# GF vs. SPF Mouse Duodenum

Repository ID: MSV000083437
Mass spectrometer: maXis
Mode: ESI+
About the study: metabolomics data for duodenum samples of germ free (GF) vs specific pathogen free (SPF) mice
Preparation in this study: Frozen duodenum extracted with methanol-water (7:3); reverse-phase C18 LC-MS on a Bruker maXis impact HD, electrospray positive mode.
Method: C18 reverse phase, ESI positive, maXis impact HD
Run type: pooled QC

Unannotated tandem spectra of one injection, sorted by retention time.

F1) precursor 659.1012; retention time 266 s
strong (>30%): 349.035
medium (5-30%): 311.082 333.058 351.034 353.095 354.268 367.034 370.080 376.047 385.048 386.052 389.020 412.997 513.085 513.558 541.035 577.056 621.259

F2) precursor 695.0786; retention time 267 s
strong (>30%): 311.078 385.050 659.099 660.099
medium (5-30%): 156.079 258.138 277.067 299.996 312.077 349.030 355.035 367.039 368.041 383.161 387.044 387.215 607.233 661.098

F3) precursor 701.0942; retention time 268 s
strong (>30%): 333.061 355.044
medium (5-30%): 112.871 242.212 308.998 312.843 334.065 335.062 340.825 356.050 357.038 385.057 393.227 414.057 508.983 659.101 681.095 683.075

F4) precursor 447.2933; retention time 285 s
strong (>30%): 447.292
medium (5-30%): 154.941 169.048 181.874 206.979 208.857 217.013 222.933 222.957 227.192 242.782 248.975 250.940 261.921 274.954 298.982 311.196 407.065

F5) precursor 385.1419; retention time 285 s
strong (>30%): 198.102 214.097
medium (5-30%): 152.993 159.977 184.090 186.034 187.103 191.040 198.153 199.103 200.114 204.044 213.818 233.072 234.936 235.036 284.948 385.141

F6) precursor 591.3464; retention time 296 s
strong (>30%): 278.190 279.193
medium (5-30%): 117.067 233.132 234.137
weak (<5%): 91.054 105.073 280.197

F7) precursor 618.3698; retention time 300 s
strong (>30%): 278.190
medium (5-30%): 105.068 117.072 179.093 182.218 184.914 197.013 201.031 233.135 261.111 279.192 280.197 350.891 366.994 421.023 452.719 480.929 546.338

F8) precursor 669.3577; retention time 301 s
strong (>30%): 278.191
medium (5-30%): 117.068 129.099 178.114 193.095 233.135 279.187 313.145 388.989 389.989 423.228 429.211 437.005 465.839 498.986 524.977 565.133 571.107

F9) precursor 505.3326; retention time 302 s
strong (>30%): 505.334
medium (5-30%): 139.012 142.935 202.969 212.956 216.916 250.917 298.868 299.054 340.817 348.908 361.016 364.101 365.240 374.822 386.054 392.690 447.094

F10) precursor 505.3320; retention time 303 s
strong (>30%): 505.336
medium (5-30%): 117.986 164.933 185.127 236.153 298.061 308.893 310.944 313.205 329.193 336.975 350.064 367.195 371.083 408.224 426.445 453.227 491.158

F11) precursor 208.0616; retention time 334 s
strong (>30%): 97.991 100.989 163.126 164.120 164.994 170.071 170.961 174.853 184.111 196.109 196.924 201.852 205.014
medium (5-30%): 84.963 132.924 184.992

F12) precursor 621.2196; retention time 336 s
strong (>30%): 322.106 323.110
medium (5-30%): 135.057 272.061 331.944 362.829 557.997
weak (<5%): 169.025 186.197 221.218 246.298 304.906 324.121 395.185 437.021 450.270 455.334 515.047

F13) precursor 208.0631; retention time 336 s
strong (>30%): 82.983 100.989 101.948 107.036 113.958 131.008 157.109 162.193 178.059 184.113 192.103

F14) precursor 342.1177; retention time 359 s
strong (>30%): 268.096 269.100 328.101
medium (5-30%): 184.110 212.104 270.100 286.106 305.080 314.045 314.086 315.082 316.085 319.094 333.115 334.102 342.115
weak (<5%): 298.073 332.055

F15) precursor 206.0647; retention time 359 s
strong (>30%): 54.997 84.997 100.028 131.051 149.062 184.113
medium (5-30%): 98.044

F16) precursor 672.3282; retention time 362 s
strong (>30%): 268.097 314.138
medium (5-30%): 269.100 315.142
weak (<5%): 286.107 316.147 359.198

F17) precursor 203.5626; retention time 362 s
strong (>30%): 84.959 97.987 122.945 128.063 143.995 181.085 184.112 185.098

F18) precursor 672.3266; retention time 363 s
strong (>30%): 268.097 314.138
medium (5-30%): 269.104 270.105 286.103 315.141 316.138 337.125
weak (<5%): 240.939 260.710 305.034 315.203 318.345 333.104 336.118 357.073 513.662 634.357

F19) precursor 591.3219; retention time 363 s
strong (>30%): 278.190 336.123
medium (5-30%): 98.105 101.093 117.073 191.084 193.109 204.925 218.107 233.135 234.166 273.161 278.230 279.189 280.198 365.199 460.143 496.969

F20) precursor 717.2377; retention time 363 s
strong (>30%): 336.118 337.123 404.036
medium (5-30%): 187.069 268.095 269.104 286.105 314.170 315.141 334.095 352.095 400.097 402.077 402.904 406.028 418.106 420.104 575.506

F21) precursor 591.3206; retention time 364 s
strong (>30%): 278.190
medium (5-30%): 142.024 184.069 229.161 231.082 233.131 274.266 277.008 278.240 279.192 333.078 336.118 337.127 339.340 347.170 398.095 507.088 545.121

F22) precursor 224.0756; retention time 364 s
strong (>30%): 47.029 97.994 101.954 116.000 118.055 126.968 128.065 137.060 149.021 156.083 163.052 184.113 190.050 212.107 213.107 224.077
medium (5-30%): 98.977 113.962

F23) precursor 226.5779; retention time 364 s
strong (>30%): 97.993 120.856 148.170 149.011 173.099 184.111 190.047 204.058 212.109
medium (5-30%): 81.961 84.959 100.959 113.966 118.964 139.113 149.908 213.113 217.069

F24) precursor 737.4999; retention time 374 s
strong (>30%): 737.502
medium (5-30%): 184.072 305.986 336.116 371.187 385.168 397.211 464.069 501.036 512.010 523.990 633.988 645.030 704.297 706.605 731.207 733.552 734.589

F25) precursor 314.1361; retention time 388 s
strong (>30%): 105.034 149.059 268.094
medium (5-30%): 90.861 131.979 149.084 193.192 212.108 212.135 213.108 219.972 228.043 241.109 256.232 268.014 268.281 269.097 286.104

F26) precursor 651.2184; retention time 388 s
strong (>30%): 337.104
medium (5-30%): 126.983 169.009 176.928 248.001 275.073 321.003 334.188 336.081 336.119 338.107 338.174 339.241 340.282 404.834 488.510 562.978 615.057

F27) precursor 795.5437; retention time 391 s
strong (>30%): 795.545
medium (5-30%): 107.089 118.092 156.984 219.062 260.909 342.305 343.129 354.276 523.535 611.591 627.005 631.094 701.262 721.579 727.041 791.549 792.095

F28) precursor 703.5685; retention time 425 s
strong (>30%): 184.073
medium (5-30%): 86.095 149.023 158.207 171.080 184.097 185.078 274.828 313.265 316.789 337.270 339.277 428.734 466.865 611.163 649.112 668.305 701.456

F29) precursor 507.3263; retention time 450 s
strong (>30%): 507.332
medium (5-30%): 154.081 241.983 250.043 257.050 278.091 289.960 311.010 320.978 321.156 331.654 364.245 381.184 399.234 449.359 459.328 488.114 505.321

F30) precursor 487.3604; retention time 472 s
strong (>30%): 487.362
medium (5-30%): 107.087 113.095 124.941 142.060 158.908 164.929 195.136 258.039 317.756 344.227 369.144 382.194 393.121 417.116 471.508 472.955 485.439
